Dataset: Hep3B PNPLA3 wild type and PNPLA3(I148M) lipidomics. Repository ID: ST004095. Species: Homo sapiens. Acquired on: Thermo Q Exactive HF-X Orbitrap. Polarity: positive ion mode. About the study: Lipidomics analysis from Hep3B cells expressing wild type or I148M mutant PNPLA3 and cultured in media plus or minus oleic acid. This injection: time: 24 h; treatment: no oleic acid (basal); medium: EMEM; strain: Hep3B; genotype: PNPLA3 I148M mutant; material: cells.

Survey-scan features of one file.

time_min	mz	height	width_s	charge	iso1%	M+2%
21.98	540.447	1.3e6	40	-	-	-
21.98	1025.926	1.1e6	12	-	-	-
21.98	824.769	9.4e5	30	-	-	-
21.98	1006.859	8.9e5	14	-	-	-
21.98	615.487	6.6e5	24	-	-	-
21.98	743.676	6.6e5	16	-	-	-
21.98	246.243	6.0e5	18	-	-	-
22.00	1295.233	3.7e6	6	1	84	46
22.00	943.291	2.3e6	4	1	53	-
22.00	926.582	2.2e6	7	-	-	-
22.00	700.607	1.5e6	214	-	-	-
22.00	927.571	1.5e6	6	-	-	-
22.00	1573.480	1.4e6	4	-	-	-
22.00	1883.701	1.2e6	4	-	-	-
22.00	233.715	9.7e5	8	-	-	-
22.00	1960.848	9.6e5	4	-	-	-
22.00	1625.511	9.5e5	6	1	146	-
22.00	1605.453	7.8e5	4	-	-	-
22.00	233.722	7.1e5	9	-	-	-
22.00	1088.961	7.0e5	4	-	-	-
22.01	1321.249	4.8e6	4	1	109	65
22.01	551.503	4.5e6	5	1	45	-
22.01	1851.725	3.4e6	7	1	149	87
22.01	1599.496	2.0e6	4	1	130	-
22.01	1412.299	1.8e6	4	-	-	-
22.01	1335.264	1.3e6	6	1	83	-
22.01	600.468	1.1e6	31	-	-	-
22.01	714.657	6.6e5	16	-	-	-
22.01	935.415	6.5e5	5	-	-	-
22.03	1347.265	2.9e6	4	1	102	-
22.03	1437.310	2.0e6	4	1	109	61
22.03	605.550	1.8e6	6	-	-	-
22.03	1689.543	1.7e6	9	1	130	87
22.03	633.581	1.7e6	7	1	48	-
22.03	1411.296	1.2e6	5	-	-	-
22.03	902.816	7.5e5	61	-	-	-
22.04	985.894	7.3e6	5	-	-	-
22.04	777.651	2.3e6	4	-	-	-
22.04	383.330	1.4e6	8	-	-	-
22.04	214.334	8.1e5	6	-	-	-
22.04	571.460	7.3e5	44	-	-	-
22.04	1017.875	7.1e5	6	-	-	-
22.06	990.904	5.3e6	8	1	65	20
22.06	955.808	4.8e6	9	1	58	25
22.06	689.641	1.8e6	14	1	44	-
22.06	1050.941	1.4e6	8	1	76	-
22.06	1715.557	1.3e6	6	1	130	100
22.06	761.700	7.6e5	7	-	-	-
22.06	350.326	6.6e5	4	-	-	-
22.06	400.321	6.1e5	26	-	-	-
22.07	575.503	1.1e6	4	1	51	-
22.07	734.682	6.8e5	6	-	-	-
22.07	290.269	6.2e5	180	-	-	-
22.07	969.893	6.1e5	17	-	-	-
22.09	635.597	5.4e6	6	1	51	-
22.09	607.566	2.5e6	6	1	44	-
22.09	579.534	2.2e6	4	1	35	-
22.09	1054.934	6.0e5	10	-	-	-
22.10	1038.941	6.3e6	11	1	76	-
22.10	965.897	1.8e6	6	-	-	-
22.10	549.487	1.7e6	6	1	44	-
22.10	1825.711	1.5e6	4	1	154	108
22.10	1800.699	1.4e6	4	1	58	-
22.10	725.608	8.5e5	60	-	-	-
22.10	760.695	7.3e5	14	-	-	-
22.10	1799.694	6.7e5	4	-	-	-
22.12	929.792	2.2e6	6	1	62	35
22.12	556.442	1.1e6	66	-	-	-
22.12	1056.952	7.9e5	6	1	80	-
22.12	1022.912	7.8e5	4	1	91	-
22.12	879.818	6.4e5	14	-	-	-
22.12	916.925	6.4e5	5	-	-	-
22.12	1548.466	6.3e5	4	-	-	-
22.12	900.908	6.0e5	5	-	-	-
22.13	1005.883	2.2e6	6	1	69	-
22.13	663.628	2.1e6	4	1	50	-
22.13	1024.926	1.6e6	9	-	-	-
22.13	656.633	8.5e5	4	-	-	-
22.13	1891.757	7.8e5	5	1	149	91
22.13	523.472	7.7e5	4	-	-	-
22.13	848.771	6.8e5	47	-	-	-
22.13	1865.741	6.0e5	4	1	123	84
22.15	1295.234	3.2e6	4	1	100	-
22.15	699.603	3.1e6	194	-	-	-
22.15	1027.947	2.0e6	9	1	58	28
22.15	877.804	1.0e6	67	-	-	-
22.15	1079.943	6.9e5	12	1	71	-
22.15	429.372	5.8e5	15	-	-	-
22.16	979.865	6.8e6	5	1	72	28
22.16	1030.935	2.5e6	6	1	67	33
22.16	995.839	1.8e6	6	1	65	33
22.16	1361.280	1.2e6	4	1	95	78
22.16	1932.792	5.8e5	4	-	-	-
22.18	675.628	1.8e6	6	1	47	-
22.18	384.325	1.2e6	14	-	-	-
22.18	851.788	8.6e5	29	-	-	-
22.19	953.850	3.5e6	6	1	75	25
22.19	1026.941	2.4e6	8	-	-	-
22.19	1004.919	1.4e6	4	1	60	24
22.19	969.825	1.1e6	5	1	91	-
22.19	717.613	1.0e6	19	-	-	-
22.19	1017.878	5.9e5	4	-	-	-
22.20	1090.973	3.6e6	5	1	79	34
22.23	1064.957	6.6e6	9	1	84	30
22.25	942.886	6.7e5	4	-	-	-
22.26	1047.982	4.7e6	4	1	88	32
22.26	1349.281	4.7e6	4	1	98	50
22.26	1380.247	3.3e6	6	1	116	73
22.26	723.678	2.4e6	6	1	47	-
22.26	1358.270	2.4e6	4	1	105	62
22.26	243.211	2.3e6	5	1	26	-
22.26	257.226	2.2e6	4	1	24	-
22.26	215.179	1.8e6	4	-	-	-
22.26	287.273	1.6e6	5	-	-	-
22.26	259.242	1.3e6	5	-	-	-
22.26	752.691	1.2e6	5	1	49	-
22.26	679.635	1.1e6	14	1	43	-
22.26	256.263	1.1e6	18	-	-	-
22.26	203.179	1.0e6	4	-	-	-
22.26	1005.857	1.0e6	54	-	-	-
22.26	233.226	1.0e6	4	-	-	-
22.26	201.164	9.6e5	4	-	-	-
22.26	229.195	9.4e5	4	-	-	-
22.26	273.257	9.3e5	5	-	-	-
22.26	367.285	8.8e5	4	-	-	-
22.26	219.210	8.2e5	4	-	-	-
22.26	918.885	7.0e5	9	1	87	-
22.26	217.195	7.0e5	4	-	-	-
22.28	725.687	2.5e6	67	-	-	-
22.28	1401.312	2.3e6	8	1	127	71
22.28	570.457	1.6e6	197	-	-	-
22.28	747.660	1.2e6	181	-	-	-
22.28	509.475	7.2e5	27	1	47	-
22.28	313.289	6.9e5	4	-	-	-
22.29	892.868	3.4e6	6	1	58	21
22.29	722.681	2.3e6	7	-	-	-
22.29	313.143	1.2e6	141	1	23	-
22.29	619.601	8.9e5	5	1	41	-
22.29	1627.526	8.7e5	6	1	99	79
22.29	218.211	6.9e5	97	-	-	-
22.31	748.696	4.8e6	5	1	57	19
22.31	1036.926	3.7e6	4	1	81	-
22.31	1035.873	2.2e6	4	1	68	33
22.31	1693.576	1.3e6	4	1	133	83
22.32	1019.896	6.9e6	5	1	83	35
22.32	1041.957	6.3e6	7	1	74	29
22.32	1070.968	2.3e6	4	1	83	36
22.32	1667.558	2.2e6	4	1	115	73
22.32	605.550	1.3e6	4	-	-	-
22.34	1044.952	7.2e6	4	1	73	27
22.34	1009.856	7.2e6	5	1	68	29
22.34	703.626	6.1e6	187	-	-	-
22.34	1959.819	4.9e6	4	1	127	101
22.34	715.660	4.6e6	5	1	45	14
22.34	577.519	4.4e6	5	1	35	-
22.34	989.808	2.2e6	7	-	-	-
22.34	668.617	2.1e6	186	-	-	-
22.34	1985.836	1.4e6	4	1	174	-
22.34	593.588	9.7e5	5	-	-	-
22.34	927.833	8.8e5	5	1	73	-
22.34	1056.986	8.3e5	4	-	-	-
22.34	672.525	7.4e5	178	-	-	-
22.34	394.353	6.1e5	180	-	-	-
22.35	1038.940	6.6e6	8	1	77	-
22.35	1040.955	5.6e6	11	-	-	-
22.35	1030.969	2.1e6	5	1	76	-
22.35	866.852	1.9e6	5	1	86	-
22.35	979.899	1.8e6	6	-	-	-
22.35	998.079	1.6e6	10	-	-	-
22.35	999.095	1.2e6	10	-	-	-
22.35	980.888	1.2e6	10	-	-	-
22.35	1746.609	9.8e5	4	-	-	-
22.35	247.227	9.7e5	6	-	-	-
22.35	708.609	8.2e5	36	-	-	-
22.35	247.234	7.8e5	10	-	-	-
22.35	247.478	6.2e5	9	-	-	-
22.35	302.790	6.0e5	18	-	-	-
22.37	689.644	6.7e6	11	-	-	-
22.37	666.601	2.3e6	184	-	-	-
22.37	746.563	8.3e5	186	-	-	-
22.37	247.485	5.8e5	6	-	-	-
22.38	1427.328	3.8e6	4	1	102	61
22.38	551.503	2.5e6	6	-	-	-
22.38	1641.543	2.3e6	7	1	132	88
22.38	383.367	2.1e6	7	-	-	-
22.38	1363.296	1.7e6	6	1	86	-
22.38	579.534	1.4e6	5	-	-	-
22.38	661.612	1.2e6	8	1	59	-
22.38	691.651	1.1e6	11	-	-	-
22.38	247.242	1.0e6	6	-	-	-
22.38	352.246	1.0e6	34	-	-	-
22.38	779.668	8.2e5	4	-	-	-
22.38	1006.860	7.8e5	21	-	-	-
22.38	639.582	7.4e5	162	-	-	-
22.38	681.594	6.9e5	61	-	-	-
22.40	1306.239	5.4e6	4	1	99	58
22.40	746.658	4.0e6	182	-	-	-
22.40	419.315	3.0e6	181	1	33	-
22.40	1328.218	2.9e6	5	1	123	53
22.40	1615.526	2.4e6	7	1	145	85
22.40	1980.836	1.8e6	4	1	115	89
22.40	391.284	1.6e6	9	-	-	-
22.40	259.242	1.3e6	4	-	-	-
22.40	233.226	7.4e5	4	-	-	-
22.40	1022.971	7.1e5	4	-	-	-
22.40	403.232	6.8e5	24	-	-	-
22.40	219.210	6.5e5	4	-	-	-
22.40	371.434	6.1e5	4	-	-	-
22.41	800.728	4.4e6	5	1	60	22
22.41	243.211	1.9e6	4	-	-	-
22.41	707.605	1.3e6	195	-	-	-
22.41	496.421	9.5e5	195	-	-	-
22.41	1453.343	7.5e5	5	-	-	-
22.41	1646.497	6.1e5	4	-	-	-
22.42	603.535	1.7e6	5	1	46	-
22.44	1012.926	4.7e6	5	1	82	-
22.44	1365.304	9.0e5	7	-	-	-
22.44	512.416	8.7e5	192	-	-	-
22.44	1620.480	8.1e5	6	1	105	-
22.44	667.662	6.6e5	39	-	-	-
22.44	1337.282	5.8e5	4	-	-	-
22.45	1933.804	2.6e6	5	1	162	109
22.45	214.327	1.2e6	17	-	-	-
22.45	760.673	1.0e6	16	-	-	-
22.45	713.655	9.3e5	198	-	-	-
22.45	739.572	8.0e5	26	-	-	-
22.47	1907.789	6.2e6	4	1	124	92
22.47	723.601	5.7e6	204	-	-	-
22.47	577.519	5.1e6	5	1	46	-
22.47	690.647	3.4e6	11	-	-	-
22.47	985.842	1.6e6	4	-	-	-
22.47	1912.746	8.2e5	4	1	107	-
22.47	240.723	7.3e5	10	-	-	-
22.47	1006.957	7.2e5	17	-	-	-
22.47	240.974	6.9e5	9	-	-	-
22.47	240.730	6.8e5	5	-	-	-
22.47	1266.130	6.0e5	12	-	-	-
22.48	983.834	4.2e6	5	-	-	-
22.48	971.700	2.2e6	5	-	-	-
22.48	954.240	2.1e6	5	-	-	-
22.48	1066.973	2.1e6	12	1	70	-
22.48	955.230	1.4e6	6	-	-	-
22.48	972.717	1.4e6	6	-	-	-
22.48	512.301	7.0e5	185	-	-	-
22.48	973.735	5.9e5	5	-	-	-
22.50	663.628	7.0e6	7	1	48	-
22.50	313.321	1.9e6	228	1	22	-
22.50	1655.563	7.0e5	4	1	77	-
22.50	710.682	6.2e5	9	-	-	-
22.50	717.674	5.9e5	5	-	-	-
22.51	1881.772	3.3e6	4	1	132	99
22.51	234.097	1.3e6	161	-	-	-
22.51	1629.544	9.0e5	4	1	134	57
22.51	937.787	8.6e5	4	-	-	-
22.51	945.330	8.2e5	6	-	-	-
22.51	1377.312	6.8e5	5	1	77	-
22.51	906.885	6.0e5	5	1	64	-
22.51	716.552	5.9e5	23	-	-	-
22.53	992.921	5.4e6	4	1	51	20
22.53	957.825	3.6e6	5	1	66	29
22.53	551.503	3.5e6	5	1	35	-
22.53	1855.758	1.7e6	4	1	126	95
22.53	937.985	8.2e5	4	-	-	-
22.53	549.487	8.2e5	5	1	55	-
22.54	1007.898	1.8e6	12	-	-	-
22.54	1064.958	9.3e5	4	-	-	-
22.54	928.570	8.1e5	5	-	-	-
22.54	946.347	6.1e5	4	-	-	-
22.56	826.743	4.5e6	4	1	54	22
22.56	1023.871	6.0e5	10	1	79	-
22.57	1052.960	8.5e5	6	1	72	-
22.59	1172.957	8.4e5	5	1	73	31
22.60	1283.069	1.4e6	5	1	86	42
22.63	998.894	1.4e6	5	1	80	57
22.65	1008.901	1.2e6	12	-	-	-
22.65	1058.968	6.9e5	11	-	-	-
22.66	703.656	1.1e6	13	1	40	-
22.66	1417.342	7.2e5	5	1	98	76
22.68	750.712	3.7e6	6	1	62	-
22.68	1483.390	2.5e6	4	1	100	66
22.68	946.915	6.5e5	9	-	-	-
22.68	947.915	6.5e5	15	-	-	-
22.69	981.883	4.0e6	6	1	73	-
22.69	1032.952	1.6e6	6	1	76	-
22.69	997.856	1.3e6	5	1	64	-
22.69	577.518	8.6e5	8	1	33	29
22.71	1263.187	1.4e6	5	1	91	45
22.71	1047.928	1.4e6	6	1	74	27
22.71	1069.988	1.4e6	8	1	71	25
22.72	920.900	4.0e6	7	1	71	26
22.72	647.633	9.6e5	5	1	39	-
22.72	677.643	7.1e5	7	1	45	-
22.72	1006.939	6.1e5	4	1	96	28
22.74	955.867	1.6e6	6	1	64	28
22.74	971.841	6.0e5	5	1	51	-
22.75	1092.989	1.5e6	6	1	75	32
22.77	1212.989	2.7e6	5	1	95	48
22.77	1723.621	7.4e5	8	1	133	108
22.77	780.722	6.2e5	5	1	60	-
22.78	1436.309	2.1e6	5	1	113	72
22.78	1076.013	9.6e5	5	1	106	45
22.78	1414.332	6.4e5	5	1	118	68
22.80	1066.974	2.8e6	6	1	85	-
22.80	894.884	2.8e6	5	1	61	27
22.80	621.619	1.2e6	6	1	45	-
22.80	1697.606	8.0e5	5	1	125	74
22.80	752.714	6.6e5	7	1	27	-
22.80	689.643	6.3e5	11	1	53	-
22.81	776.728	1.8e6	6	1	64	21
22.81	1457.375	1.8e6	8	1	119	83
22.81	1484.392	8.2e5	6	-	-	-
22.83	750.712	2.2e6	6	-	-	-
22.86	732.550	8.0e5	194	-	-	-
22.86	546.285	7.3e5	179	-	-	-
22.88	1021.913	5.8e6	6	1	78	31
22.88	1072.983	2.1e6	5	1	79	32
22.88	1037.888	1.9e6	5	1	73	33
22.88	1040.957	1.5e6	5	1	65	-
22.88	603.534	7.0e5	5	-	-	-
22.89	717.674	1.8e6	10	1	53	14
22.89	704.630	1.5e6	183	1	20	-
22.89	802.742	1.3e6	6	1	63	24
22.89	986.884	6.4e5	28	-	-	-
22.91	1056.988	1.3e6	7	1	90	73
22.91	1027.911	1.1e6	168	1	70	-
22.92	1046.968	5.4e6	7	1	80	27
22.92	1011.870	4.8e6	6	1	70	35
22.92	577.519	2.2e6	6	1	45	-
22.92	1963.850	1.8e6	5	1	126	107
22.92	1000.124	1.1e6	7	1	73	-
22.92	565.566	1.0e6	204	-	-	-
22.92	982.875	8.2e5	7	-	-	-
22.92	828.757	7.8e5	5	1	70	-
22.92	760.690	5.9e5	7	-	-	-
22.94	1032.982	2.2e6	16	1	46	18
22.94	760.583	9.8e5	194	-	-	-
22.94	1671.590	6.7e5	5	1	156	101
22.95	691.660	2.8e6	9	1	48	15
22.95	214.330	6.8e5	10	-	-	-
22.95	468.389	6.4e5	177	-	-	-
22.97	1030.974	4.0e6	16	-	-	-
22.97	1379.327	2.8e6	5	1	103	45
22.97	663.639	8.4e5	143	-	-	-
22.97	1937.837	7.7e5	5	1	157	-
22.98	1645.574	1.1e6	5	1	95	74
22.98	973.744	6.0e5	4	-	-	-
22.98	965.814	5.8e5	5	-	-	-
23.00	1020.951	3.0e6	5	1	76	24
23.00	985.858	2.5e6	4	1	59	32
23.00	551.504	1.1e6	5	1	42	-
23.00	1911.818	5.8e5	5	1	162	-
23.06	738.712	1.1e6	6	-	-	-
23.06	1459.390	8.2e5	5	1	136	62
23.06	739.707	6.4e5	15	1	36	-
23.06	760.690	5.8e5	20	-	-	-
23.09	1031.976	2.9e6	16	-	-	-
23.12	1071.005	3.0e6	9	1	78	32
23.15	1009.913	8.2e5	9	1	62	46
23.18	211.133	7.9e5	161	-	-	-
23.18	1241.021	7.7e5	7	1	97	49
23.20	1331.250	2.2e6	6	1	103	56
23.21	948.930	7.3e5	9	1	76	24
23.23	778.744	1.9e6	6	-	-	-
23.23	1539.454	7.0e5	5	1	119	61
23.24	978.943	7.6e6	6	1	66	23
23.31	1044.989	7.2e6	18	1	79	32
23.31	922.915	7.1e5	6	1	62	-
23.31	1049.945	5.8e5	13	-	-	-
23.35	1492.369	3.2e6	7	1	107	74
23.35	757.684	1.2e6	6	1	54	-
23.35	259.242	6.3e5	6	-	-	-
23.35	773.655	6.1e5	7	1	61	-
23.37	1104.045	1.8e6	5	1	102	35
23.37	1470.394	1.4e6	5	1	109	59
23.37	808.754	1.1e6	6	1	58	26
23.37	243.211	8.2e5	5	-	-	-
23.37	257.226	7.1e5	5	-	-	-
23.37	215.179	6.1e5	5	-	-	-
23.38	779.740	1.7e6	8	1	55	-
23.38	760.675	6.3e5	41	-	-	-
23.41	1281.052	4.9e6	6	1	95	47
23.41	1514.438	1.9e6	6	1	75	38
23.41	1513.437	1.2e6	6	-	-	-
23.41	778.743	1.2e6	6	-	-	-
23.45	1023.929	1.5e6	7	1	71	29
23.45	1074.999	6.2e5	7	1	67	26
23.52	997.914	2.0e6	6	1	70	24
23.52	1048.983	9.2e5	6	1	60	26
23.52	1059.005	6.2e5	16	1	78	-
23.52	1013.885	6.0e5	6	1	74	-
23.61	369.351	5.6e6	9	1	27	4
23.61	985.880	1.9e6	119	-	-	-
23.61	1435.390	1.2e6	5	1	96	62
23.61	383.367	9.7e5	6	1	29	-
23.63	1099.036	1.0e6	7	1	72	33
23.63	1475.422	7.6e5	7	1	110	62
23.69	766.743	9.6e5	7	1	54	18
23.69	1032.989	9.4e5	15	1	89	42
23.69	1515.453	7.0e5	5	1	105	65
23.71	1073.020	1.8e6	16	1	84	-
